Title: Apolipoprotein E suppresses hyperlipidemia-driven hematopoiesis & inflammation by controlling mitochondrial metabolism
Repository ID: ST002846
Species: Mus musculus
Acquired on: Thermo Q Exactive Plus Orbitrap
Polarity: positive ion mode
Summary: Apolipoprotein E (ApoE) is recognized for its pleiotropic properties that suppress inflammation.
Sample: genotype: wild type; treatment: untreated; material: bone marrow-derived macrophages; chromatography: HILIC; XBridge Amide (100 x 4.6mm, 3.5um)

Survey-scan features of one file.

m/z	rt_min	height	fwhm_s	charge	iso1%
200.0343	5.87	9.8e4	19	-	-
671.5199	5.87	9.1e4	7	-	-
730.7062	5.87	9.1e4	12	-	-
758.2214	5.87	7.0e4	12	-	-
654.6112	5.87	6.2e4	7	-	-
729.4547	5.87	5.8e4	9	-	-
207.0780	5.87	5.7e4	39	-	-
252.1092	5.90	2.0e5	24	-	-
61.0399	5.90	1.5e5	14	-	-
184.0568	5.90	1.1e5	14	-	-
747.0373	6.13	6.5e4	19	-	-
767.4380	6.16	5.5e4	12	-	-
526.3137	6.18	1.7e5	9	-	-
755.0408	6.21	5.9e4	22	-	-
793.9406	6.24	5.8e4	15	-	-
287.1462	6.27	1.1e5	20	-	-
148.9610	6.27	5.8e4	24	-	-
218.1749	6.27	5.1e4	17	-	-
130.0861	6.30	5.5e4	7	-	-
80.9930	6.30	5.2e4	10	-	-
146.1650	6.38	8.4e5	17	1	9
218.9430	6.38	1.4e5	19	-	-
186.9951	6.38	1.1e5	20	-	-
138.9381	6.38	7.3e4	19	-	-
222.0548	6.41	8.8e5	99	-	-
146.1174	6.41	5.0e5	12	-	-
224.0876	6.41	1.2e5	46	-	-
263.0959	6.41	9.5e4	14	-	-
278.9555	6.41	6.0e4	10	-	-
136.0616	6.44	5.9e5	19	-	-
237.9786	6.44	1.6e5	39	-	-
268.1036	6.44	1.5e5	24	-	-
160.1078	6.44	8.8e4	9	-	-
158.1650	6.44	7.8e4	19	-	-
194.1173	6.47	2.4e5	67	-	-
229.1042	6.47	1.9e5	15	-	-
175.0013	6.47	1.4e5	17	-	-
227.1247	6.50	1.1e6	14	-	-
260.1853	6.50	3.8e5	17	-	-
172.1189	6.50	2.6e5	19	-	-
